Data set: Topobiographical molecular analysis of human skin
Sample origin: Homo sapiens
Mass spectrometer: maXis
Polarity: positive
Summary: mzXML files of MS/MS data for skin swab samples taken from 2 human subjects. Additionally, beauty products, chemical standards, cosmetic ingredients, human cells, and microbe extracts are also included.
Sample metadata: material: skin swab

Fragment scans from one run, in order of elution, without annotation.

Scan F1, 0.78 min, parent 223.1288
120.081 (int. 1.00) 103.053 (int. 0.25) 121.085 (int. 0.17) 131.057 (int. 0.06) 121.038 (int. 0.06) 176.111 (int. 0.06) 178.080 (int. 0.06) 187.036 (int. 0.06) 122.090 (int. 0.05) 141.959 (int. 0.05) 146.070 (int. 0.05) 185.100 (int. 0.05) 206.078 (int. 0.05) 143.937 (int. 0.05) 156.073 (int. 0.05) 164.067 (int. 0.05) 183.071 (int. 0.05) 190.064 (int. 0.05)

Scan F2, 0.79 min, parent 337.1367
153.058 (int. 1.00) 190.064 (int. 0.82) 272.176 (int. 0.82) 190.124 (int. 0.79) 249.165 (int. 0.79) 256.136 (int. 0.76) 111.090 (int. 0.73) 121.066 (int. 0.73) 155.085 (int. 0.73) 183.033 (int. 0.73) 226.171 (int. 0.70) 335.154 (int. 0.70) 141.086 (int. 0.67) 239.754 (int. 0.67) 292.179 (int. 0.67) 140.084 (int. 0.64) 177.055 (int. 0.64) 325.793 (int. 0.64)

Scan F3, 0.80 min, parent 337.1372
272.170 (int. 1.00) 249.162 (int. 0.61) 173.089 (int. 0.49) 149.063 (int. 0.38) 226.161 (int. 0.34) 130.068 (int. 0.31) 248.029 (int. 0.29) 308.158 (int. 0.29) 286.740 (int. 0.28) 138.062 (int. 0.27) 270.035 (int. 0.27) 180.904 (int. 0.26) 213.137 (int. 0.26) 130.098 (int. 0.25) 274.124 (int. 0.25) 209.075 (int. 0.24) 303.077 (int. 0.24) 321.116 (int. 0.24)

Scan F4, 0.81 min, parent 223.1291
120.081 (int. 1.00) 103.056 (int. 0.25) 121.085 (int. 0.17) 206.082 (int. 0.13) 207.021 (int. 0.10) 167.064 (int. 0.10) 105.033 (int. 0.09) 91.057 (int. 0.08) 206.110 (int. 0.07) 152.051 (int. 0.07) 166.127 (int. 0.07) 104.050 (int. 0.06) 107.012 (int. 0.06) 215.115 (int. 0.06) 220.104 (int. 0.06) 187.092 (int. 0.06) 143.958 (int. 0.06) 163.094 (int. 0.06)

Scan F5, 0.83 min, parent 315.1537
149.059 (int. 1.00) 105.032 (int. 0.27) 150.062 (int. 0.14) 106.052 (int. 0.10) 203.105 (int. 0.09) 183.114 (int. 0.08) 264.706 (int. 0.07) 313.240 (int. 0.06) 171.100 (int. 0.06) 181.072 (int. 0.06) 223.203 (int. 0.06) 299.140 (int. 0.06) 209.109 (int. 0.05) 248.104 (int. 0.05) 257.133 (int. 0.05) 132.106 (int. 0.05) 133.835 (int. 0.05) 205.117 (int. 0.05)

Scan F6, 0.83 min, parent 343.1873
163.075 (int. 1.00) 105.033 (int. 0.35) 164.080 (int. 0.22) 272.170 (int. 0.11) 163.107 (int. 0.07) 289.189 (int. 0.07) 130.046 (int. 0.07) 106.036 (int. 0.06) 170.139 (int. 0.06) 307.206 (int. 0.06) 213.163 (int. 0.06) 110.071 (int. 0.06) 147.079 (int. 0.06) 202.079 (int. 0.06) 226.085 (int. 0.06) 226.986 (int. 0.06) 305.146 (int. 0.06) 227.166 (int. 0.05)

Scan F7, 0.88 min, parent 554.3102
110.073 (int. 1.00) 337.103 (int. 0.91) 156.075 (int. 0.67) 365.139 (int. 0.61) 338.110 (int. 0.31) 367.034 (int. 0.28) 415.979 (int. 0.28) 536.247 (int. 0.28) 108.048 (int. 0.27) 339.116 (int. 0.27) 155.119 (int. 0.26) 326.942 (int. 0.26) 344.003 (int. 0.26) 384.668 (int. 0.26) 454.819 (int. 0.26) 501.849 (int. 0.26) 217.082 (int. 0.24) 291.867 (int. 0.24)

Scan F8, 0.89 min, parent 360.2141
163.075 (int. 1.00) 105.033 (int. 0.28) 164.076 (int. 0.15) 358.193 (int. 0.08) 202.085 (int. 0.07) 344.147 (int. 0.06) 326.130 (int. 0.06) 177.063 (int. 0.05) 106.035 (int. 0.05) 162.838 (int. 0.05) 199.173 (int. 0.05) 215.144 (int. 0.05) 243.134 (int. 0.05) 360.209 (int. 0.05) 95.060 (int. 0.04) 183.114 (int. 0.04) 227.064 (int. 0.04) 249.130 (int. 0.04)

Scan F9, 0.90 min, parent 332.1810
149.059 (int. 1.00) 105.034 (int. 0.24) 150.063 (int. 0.11) 129.102 (int. 0.06) 106.036 (int. 0.06) 130.061 (int. 0.05) 292.703 (int. 0.05) 299.102 (int. 0.05) 149.010 (int. 0.04) 287.063 (int. 0.04) 140.070 (int. 0.04) 249.092 (int. 0.04) 122.106 (int. 0.04) 207.027 (int. 0.04) 297.176 (int. 0.04) 313.093 (int. 0.04) 201.083 (int. 0.03) 202.073 (int. 0.03)

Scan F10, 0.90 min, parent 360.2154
163.075 (int. 1.00) 105.034 (int. 0.28) 358.198 (int. 0.12) 164.078 (int. 0.09) 227.168 (int. 0.07) 204.085 (int. 0.05) 136.068 (int. 0.05) 239.142 (int. 0.05) 242.038 (int. 0.05) 112.970 (int. 0.04) 150.984 (int. 0.04) 246.138 (int. 0.04) 84.081 (int. 0.04) 106.035 (int. 0.04) 280.129 (int. 0.04) 293.125 (int. 0.04) 105.069 (int. 0.04) 169.023 (int. 0.04)

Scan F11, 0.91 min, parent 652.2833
337.106 (int. 1.00) 338.106 (int. 0.17) 339.109 (int. 0.11) 336.145 (int. 0.06) 346.152 (int. 0.06) 447.021 (int. 0.06) 290.089 (int. 0.06) 361.989 (int. 0.05) 110.074 (int. 0.05) 231.090 (int. 0.05) 155.072 (int. 0.05) 350.063 (int. 0.05) 188.090 (int. 0.05) 295.079 (int. 0.05) 584.256 (int. 0.05) 596.153 (int. 0.05) 173.019 (int. 0.04) 253.033 (int. 0.04)

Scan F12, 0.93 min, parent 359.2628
163.074 (int. 1.00) 105.033 (int. 0.54) 199.179 (int. 0.33) 227.174 (int. 0.26) 164.081 (int. 0.15) 246.148 (int. 0.09) 359.261 (int. 0.09) 187.028 (int. 0.07) 184.070 (int. 0.07) 313.096 (int. 0.07) 343.129 (int. 0.07) 342.102 (int. 0.06) 223.070 (int. 0.06) 226.028 (int. 0.06) 106.035 (int. 0.05) 121.084 (int. 0.05) 133.059 (int. 0.05) 136.077 (int. 0.05)

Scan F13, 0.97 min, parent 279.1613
136.075 (int. 1.00) 116.071 (int. 0.89) 137.081 (int. 0.17) 91.054 (int. 0.14) 119.049 (int. 0.14) 262.110 (int. 0.11) 219.051 (int. 0.08) 107.050 (int. 0.07) 114.057 (int. 0.07) 117.075 (int. 0.07) 149.058 (int. 0.06) 118.065 (int. 0.06) 234.123 (int. 0.06) 263.106 (int. 0.06) 147.044 (int. 0.06) 191.107 (int. 0.05) 93.072 (int. 0.05) 269.150 (int. 0.04)

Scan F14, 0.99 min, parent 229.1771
149.059 (int. 1.00) 105.033 (int. 0.94) 163.938 (int. 0.64) 145.928 (int. 0.58) 151.114 (int. 0.54) 211.100 (int. 0.52) 188.115 (int. 0.45) 199.119 (int. 0.40) 109.065 (int. 0.39) 181.126 (int. 0.39) 185.923 (int. 0.37) 138.040 (int. 0.36) 191.003 (int. 0.36) 209.135 (int. 0.36) 209.187 (int. 0.36) 101.023 (int. 0.34) 215.054 (int. 0.34) 116.953 (int. 0.31)

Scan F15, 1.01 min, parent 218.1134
145.074 (int. 1.00) 172.086 (int. 0.87) 174.102 (int. 0.79) 146.082 (int. 0.74) 185.077 (int. 0.46) 103.049 (int. 0.43) 144.061 (int. 0.43) 113.037 (int. 0.39) 118.066 (int. 0.38) 131.064 (int. 0.38) 141.117 (int. 0.38) 162.078 (int. 0.38) 184.954 (int. 0.38) 155.072 (int. 0.36) 159.064 (int. 0.36) 105.031 (int. 0.34) 111.082 (int. 0.34) 113.071 (int. 0.34)

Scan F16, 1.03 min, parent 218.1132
174.104 (int. 1.00) 145.076 (int. 0.97) 172.086 (int. 0.88) 131.063 (int. 0.75) 175.039 (int. 0.70) 105.036 (int. 0.58) 191.061 (int. 0.54) 111.057 (int. 0.51) 155.075 (int. 0.46) 157.074 (int. 0.46) 94.066 (int. 0.44) 158.071 (int. 0.42) 195.072 (int. 0.42) 172.034 (int. 0.41) 193.091 (int. 0.41) 120.080 (int. 0.39) 135.082 (int. 0.39) 144.068 (int. 0.39)

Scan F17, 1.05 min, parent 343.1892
163.075 (int. 1.00) 105.033 (int. 0.50) 164.079 (int. 0.19) 199.096 (int. 0.12) 195.101 (int. 0.12) 327.068 (int. 0.09) 279.340 (int. 0.08) 165.083 (int. 0.08) 185.163 (int. 0.08) 106.036 (int. 0.08) 241.135 (int. 0.08) 301.058 (int. 0.08) 138.999 (int. 0.07) 170.123 (int. 0.07) 79.017 (int. 0.07) 251.133 (int. 0.07) 255.144 (int. 0.07) 325.083 (int. 0.07)

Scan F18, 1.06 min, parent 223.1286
166.085 (int. 1.00) 120.081 (int. 0.52) 177.102 (int. 0.19) 103.054 (int. 0.18) 149.060 (int. 0.12) 167.088 (int. 0.10) 206.080 (int. 0.10) 121.081 (int. 0.09) 207.033 (int. 0.05) 136.029 (int. 0.05) 221.075 (int. 0.05) 109.100 (int. 0.05) 178.103 (int. 0.05) 194.021 (int. 0.05) 146.094 (int. 0.05) 179.005 (int. 0.05) 191.005 (int. 0.05) 115.138 (int. 0.04)

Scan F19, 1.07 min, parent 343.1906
163.076 (int. 1.00) 105.033 (int. 0.43) 106.038 (int. 0.16) 199.088 (int. 0.10) 164.077 (int. 0.10) 343.189 (int. 0.10) 120.988 (int. 0.09) 187.924 (int. 0.08) 228.135 (int. 0.08) 279.077 (int. 0.08) 319.120 (int. 0.08) 121.040 (int. 0.07) 245.203 (int. 0.07) 283.828 (int. 0.07) 327.129 (int. 0.07) 340.670 (int. 0.07) 107.033 (int. 0.07) 185.137 (int. 0.07)

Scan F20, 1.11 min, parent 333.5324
149.060 (int. 1.00) 105.033 (int. 0.23) 315.123 (int. 0.15) 150.064 (int. 0.12) 270.143 (int. 0.07) 331.144 (int. 0.07) 280.125 (int. 0.06) 314.170 (int. 0.05) 169.119 (int. 0.05) 129.099 (int. 0.05) 151.070 (int. 0.05) 328.162 (int. 0.05) 189.092 (int. 0.05) 217.082 (int. 0.05) 290.818 (int. 0.05) 305.154 (int. 0.05) 148.922 (int. 0.04) 252.134 (int. 0.04)

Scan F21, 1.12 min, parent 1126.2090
205.097 (int. 1.00) 188.070 (int. 0.93) 922.009 (int. 0.46) 206.100 (int. 0.18) 146.060 (int. 0.17) 923.020 (int. 0.16) 189.073 (int. 0.11) 144.089 (int. 0.04) 677.979 (int. 0.04) 132.081 (int. 0.04) 118.065 (int. 0.03) 565.959 (int. 0.03) 142.066 (int. 0.03)

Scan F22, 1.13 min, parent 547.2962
205.096 (int. 1.00) 188.071 (int. 0.65) 146.060 (int. 0.44) 206.100 (int. 0.17) 337.103 (int. 0.10) 189.074 (int. 0.07) 147.063 (int. 0.06) 144.083 (int. 0.06) 163.074 (int. 0.06) 132.079 (int. 0.06) 115.054 (int. 0.05) 159.092 (int. 0.05) 118.065 (int. 0.04) 231.169 (int. 0.04) 170.058 (int. 0.03)

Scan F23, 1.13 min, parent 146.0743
144.080 (int. 1.00) 118.064 (int. 0.94) 117.057 (int. 0.23) 91.057 (int. 0.18) 119.067 (int. 0.15) 143.075 (int. 0.13) 116.061 (int. 0.11) 115.054 (int. 0.11) 129.048 (int. 0.10) 105.039 (int. 0.07) 91.029 (int. 0.07) 140.063 (int. 0.07) 142.068 (int. 0.07) 133.017 (int. 0.06) 130.052 (int. 0.06) 90.062 (int. 0.05) 112.953 (int. 0.05) 116.046 (int. 0.05)

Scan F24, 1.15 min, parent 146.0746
144.080 (int. 1.00) 118.066 (int. 0.96) 117.056 (int. 0.25) 115.053 (int. 0.15) 91.053 (int. 0.15) 119.069 (int. 0.12) 143.074 (int. 0.11) 144.048 (int. 0.09) 116.059 (int. 0.06) 126.974 (int. 0.06) 104.057 (int. 0.06) 118.901 (int. 0.05) 92.060 (int. 0.05) 102.028 (int. 0.05) 116.005 (int. 0.05) 141.051 (int. 0.05) 89.040 (int. 0.04) 90.049 (int. 0.04)

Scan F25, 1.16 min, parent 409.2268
188.070 (int. 1.00) 205.097 (int. 0.87) 146.060 (int. 0.45) 118.066 (int. 0.30) 170.061 (int. 0.19) 206.100 (int. 0.17) 144.079 (int. 0.14) 189.072 (int. 0.13) 145.086 (int. 0.08) 147.063 (int. 0.08) 132.082 (int. 0.07) 117.071 (int. 0.07) 142.068 (int. 0.06) 119.068 (int. 0.06) 407.172 (int. 0.05) 159.092 (int. 0.05) 190.082 (int. 0.05) 143.072 (int. 0.05)

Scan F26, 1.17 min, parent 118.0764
116.055 (int. 1.00) 91.055 (int. 0.80) 90.047 (int. 0.69) 115.052 (int. 0.69)

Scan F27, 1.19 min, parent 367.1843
365.135 (int. 1.00) 243.101 (int. 0.11) 349.142 (int. 0.10) 118.060 (int. 0.08) 229.091 (int. 0.06) 144.051 (int. 0.05) 193.111 (int. 0.05) 205.095 (int. 0.04) 110.070 (int. 0.04) 143.074 (int. 0.04) 350.157 (int. 0.04) 155.055 (int. 0.04) 204.077 (int. 0.04) 235.097 (int. 0.04) 319.159 (int. 0.04) 267.102 (int. 0.04) 312.129 (int. 0.04) 337.032 (int. 0.04)

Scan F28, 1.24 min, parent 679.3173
365.136 (int. 1.00) 337.103 (int. 0.84) 366.138 (int. 0.26) 338.105 (int. 0.15) 483.083 (int. 0.08) 159.072 (int. 0.08) 139.046 (int. 0.08) 573.268 (int. 0.08) 167.074 (int. 0.07) 369.115 (int. 0.07) 533.646 (int. 0.07) 144.080 (int. 0.07) 239.031 (int. 0.07) 309.213 (int. 0.07) 188.074 (int. 0.06) 251.047 (int. 0.06) 364.173 (int. 0.06) 424.063 (int. 0.06)

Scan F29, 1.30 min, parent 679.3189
365.134 (int. 1.00) 337.104 (int. 0.65) 338.106 (int. 0.20) 366.139 (int. 0.13) 601.290 (int. 0.08) 201.006 (int. 0.08) 163.864 (int. 0.07) 306.151 (int. 0.07) 335.180 (int. 0.07) 466.119 (int. 0.07) 632.599 (int. 0.07) 365.002 (int. 0.06) 601.885 (int. 0.06) 125.118 (int. 0.06) 323.035 (int. 0.06) 339.108 (int. 0.06) 401.125 (int. 0.06) 455.099 (int. 0.06)

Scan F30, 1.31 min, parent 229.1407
183.113 (int. 1.00) 118.085 (int. 0.39) 116.071 (int. 0.35) 184.116 (int. 0.12) 227.175 (int. 0.10) 117.072 (int. 0.10) 163.936 (int. 0.08) 195.147 (int. 0.08) 105.035 (int. 0.08) 222.123 (int. 0.07) 209.112 (int. 0.07) 111.046 (int. 0.06) 149.060 (int. 0.06) 154.098 (int. 0.06) 145.927 (int. 0.06) 100.933 (int. 0.06) 122.856 (int. 0.06) 138.094 (int. 0.06)
